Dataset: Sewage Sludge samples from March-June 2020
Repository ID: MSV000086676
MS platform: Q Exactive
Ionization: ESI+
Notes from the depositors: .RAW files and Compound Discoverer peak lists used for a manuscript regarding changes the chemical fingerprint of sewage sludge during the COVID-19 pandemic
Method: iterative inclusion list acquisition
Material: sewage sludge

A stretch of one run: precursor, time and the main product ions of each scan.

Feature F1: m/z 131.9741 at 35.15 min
<peaks>
(97.010, 1.00)
(121.966, 0.54)
(62.930, 0.53)
(98.008, 0.48)
(90.904, 0.41)
(86.097, 0.40)
(88.005, 0.36)
(106.015, 0.30)
(115.964, 0.20)
(89.003, 0.14)
</peaks>

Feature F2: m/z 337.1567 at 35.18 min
<peaks>
(291.125, 1.00)
(271.099, 0.39)
(314.140, 0.38)
(309.135, 0.35)
(269.084, 0.16)
(296.132, 0.13)
(251.072, 0.09)
(273.115, 0.09)
(165.036, 0.08)
(253.089, 0.07)
</peaks>

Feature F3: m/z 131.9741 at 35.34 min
<peaks>
(97.010, 1.00)
(90.904, 0.69)
(121.966, 0.52)
(62.930, 0.48)
(86.097, 0.43)
(98.008, 0.33)
(88.005, 0.31)
(89.003, 0.16)
(108.914, 0.16)
(126.925, 0.16)
</peaks>

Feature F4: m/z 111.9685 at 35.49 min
<peaks>
(98.008, 1.00)
(89.002, 0.51)
(107.013, 0.25)
(88.953, 0.25)
(70.942, 0.24)
(106.963, 0.17)
(97.010, 0.08)
(111.969, 0.05)
(88.005, 0.03)
</peaks>

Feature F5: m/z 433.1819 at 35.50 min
<peaks>
(149.023, 1.00)
(71.086, 0.98)
(57.071, 0.71)
(85.102, 0.68)
(405.160, 0.64)
(387.152, 0.27)
(423.171, 0.19)
(300.179, 0.08)
(347.080, 0.06)
(350.320, 0.06)
</peaks>

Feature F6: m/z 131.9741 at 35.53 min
<peaks>
(121.966, 1.00)
(97.010, 0.93)
(86.097, 0.90)
(62.930, 0.84)
(98.007, 0.74)
(90.904, 0.60)
(88.005, 0.46)
(106.015, 0.31)
(100.025, 0.19)
(115.964, 0.18)
</peaks>

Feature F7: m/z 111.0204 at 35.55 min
<peaks>
(97.010, 1.00)
(88.005, 0.51)
(106.015, 0.17)
(87.005, 0.05)
(111.021, 0.05)
(78.995, 0.05)
(79.000, 0.02)
(69.071, 0.02)
</peaks>

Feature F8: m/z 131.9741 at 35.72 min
<peaks>
(97.010, 1.00)
(121.966, 0.97)
(62.930, 0.85)
(86.097, 0.63)
(98.008, 0.51)
(88.005, 0.51)
(106.015, 0.32)
(90.904, 0.32)
(89.003, 0.23)
(100.025, 0.17)
</peaks>

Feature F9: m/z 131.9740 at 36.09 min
<peaks>
(97.010, 1.00)
(121.966, 0.74)
(86.097, 0.62)
(88.005, 0.57)
(62.930, 0.52)
(98.008, 0.48)
(90.904, 0.42)
(115.964, 0.21)
(89.002, 0.21)
(106.015, 0.20)
</peaks>

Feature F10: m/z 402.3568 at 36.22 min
<peaks>
(283.263, 1.00)
(402.358, 0.24)
(212.985, 0.11)
(194.974, 0.07)
(57.071, 0.06)
(166.980, 0.06)
(358.147, 0.06)
(85.102, 0.04)
(71.086, 0.04)
(114.920, 0.03)
</peaks>

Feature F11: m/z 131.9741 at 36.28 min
<peaks>
(121.966, 1.00)
(97.010, 0.93)
(86.097, 0.79)
(62.930, 0.76)
(90.904, 0.65)
(98.008, 0.62)
(88.005, 0.53)
(89.003, 0.23)
(106.015, 0.22)
(100.025, 0.18)
</peaks>

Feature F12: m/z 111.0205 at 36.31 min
<peaks>
(97.010, 1.00)
(88.005, 0.49)
(106.015, 0.16)
(111.021, 0.07)
(78.995, 0.05)
(87.005, 0.04)
(69.071, 0.03)
(79.000, 0.02)
</peaks>

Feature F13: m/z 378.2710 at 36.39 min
<peaks>
(355.192, 1.00)
(337.181, 0.62)
(335.166, 0.44)
(353.178, 0.15)
(333.151, 0.11)
(92.012, 0.08)
(331.134, 0.07)
(269.083, 0.07)
(243.066, 0.04)
(283.758, 0.04)
</peaks>

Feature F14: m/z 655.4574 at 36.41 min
<peaks>
(355.192, 1.00)
(337.181, 0.68)
(655.460, 0.42)
(335.166, 0.32)
(353.175, 0.13)
(333.150, 0.07)
(373.203, 0.05)
(637.449, 0.03)
(255.067, 0.03)
(257.082, 0.02)
</peaks>

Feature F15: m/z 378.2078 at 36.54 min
<peaks>
(355.192, 1.00)
(337.182, 0.71)
(335.165, 0.44)
(353.177, 0.15)
(333.151, 0.12)
(257.084, 0.05)
(355.148, 0.04)
(337.223, 0.04)
(179.051, 0.04)
(269.083, 0.03)
</peaks>

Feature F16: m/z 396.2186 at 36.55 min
<peaks>
(355.192, 1.00)
(337.182, 0.65)
(335.166, 0.32)
(353.176, 0.11)
(373.202, 0.10)
(333.151, 0.09)
(90.948, 0.04)
(257.083, 0.04)
(331.134, 0.03)
(269.083, 0.03)
</peaks>

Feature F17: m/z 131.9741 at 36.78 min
<peaks>
(97.010, 1.00)
(90.904, 0.62)
(62.930, 0.52)
(88.005, 0.51)
(86.097, 0.51)
(121.966, 0.50)
(98.008, 0.45)
(89.003, 0.34)
(115.964, 0.21)
(106.015, 0.17)
</peaks>

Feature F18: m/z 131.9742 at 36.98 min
<peaks>
(97.010, 1.00)
(90.904, 0.80)
(121.966, 0.78)
(86.097, 0.76)
(88.005, 0.61)
(62.930, 0.56)
(98.008, 0.37)
(126.924, 0.23)
(106.015, 0.20)
(100.025, 0.20)
</peaks>

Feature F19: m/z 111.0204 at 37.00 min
<peaks>
(97.010, 1.00)
(88.005, 0.51)
(106.015, 0.17)
(111.021, 0.08)
(87.004, 0.05)
(78.995, 0.04)
(69.071, 0.03)
(79.000, 0.02)
</peaks>

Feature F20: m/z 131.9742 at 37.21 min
<peaks>
(97.010, 1.00)
(121.966, 0.70)
(86.097, 0.67)
(62.930, 0.63)
(90.904, 0.45)
(98.008, 0.45)
(88.005, 0.44)
(106.015, 0.21)
(89.002, 0.17)
(115.964, 0.15)
</peaks>

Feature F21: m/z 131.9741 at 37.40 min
<peaks>
(97.010, 1.00)
(121.966, 0.69)
(86.097, 0.57)
(62.930, 0.56)
(98.007, 0.48)
(88.005, 0.47)
(89.002, 0.27)
(106.015, 0.21)
(90.904, 0.18)
(115.964, 0.17)
</peaks>

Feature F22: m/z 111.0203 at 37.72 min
<peaks>
(97.010, 1.00)
(88.005, 0.38)
(106.015, 0.20)
(111.021, 0.10)
(69.071, 0.09)
(78.995, 0.07)
(55.055, 0.03)
(87.005, 0.03)
</peaks>

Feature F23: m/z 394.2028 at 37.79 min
<peaks>
(371.187, 1.00)
(353.177, 0.16)
(351.159, 0.14)
(369.171, 0.06)
(185.026, 0.04)
(209.062, 0.03)
(247.098, 0.02)
(390.463, 0.02)
</peaks>

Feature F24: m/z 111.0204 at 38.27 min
<peaks>
(97.010, 1.00)
(88.005, 0.49)
(69.071, 0.20)
(106.015, 0.17)
(111.021, 0.12)
(78.995, 0.09)
(55.055, 0.06)
(87.005, 0.05)
(79.000, 0.03)
</peaks>

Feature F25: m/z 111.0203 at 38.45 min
<peaks>
(97.010, 1.00)
(88.005, 0.50)
(106.015, 0.17)
(111.021, 0.08)
(69.071, 0.07)
(78.995, 0.06)
(87.005, 0.03)
(55.055, 0.02)
</peaks>

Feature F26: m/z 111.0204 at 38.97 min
<peaks>
(97.010, 1.00)
(88.005, 0.50)
(106.015, 0.18)
(111.021, 0.11)
(78.995, 0.07)
(69.071, 0.06)
(92.011, 0.03)
(87.004, 0.02)
</peaks>

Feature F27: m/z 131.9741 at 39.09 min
<peaks>
(97.010, 1.00)
(121.966, 0.71)
(98.007, 0.60)
(88.005, 0.55)
(86.097, 0.54)
(62.930, 0.44)
(89.002, 0.28)
(106.015, 0.25)
(115.964, 0.17)
(100.025, 0.13)
</peaks>

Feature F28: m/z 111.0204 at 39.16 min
<peaks>
(97.010, 1.00)
(88.005, 0.52)
(106.015, 0.20)
(111.021, 0.09)
(78.995, 0.05)
(69.071, 0.03)
(79.000, 0.03)
(57.936, 0.02)
</peaks>

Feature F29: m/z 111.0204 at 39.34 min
<peaks>
(97.010, 1.00)
(88.005, 0.45)
(106.015, 0.19)
(111.021, 0.09)
(78.995, 0.05)
(69.071, 0.05)
(79.000, 0.03)
(87.005, 0.02)
</peaks>

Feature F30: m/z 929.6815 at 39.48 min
<peaks>
(469.328, 1.00)
(483.344, 0.94)
(681.372, 0.10)
(588.398, 0.07)
(107.874, 0.06)
(564.799, 0.06)
(304.804, 0.06)
(71.920, 0.06)
(454.427, 0.06)
(425.019, 0.06)
</peaks>
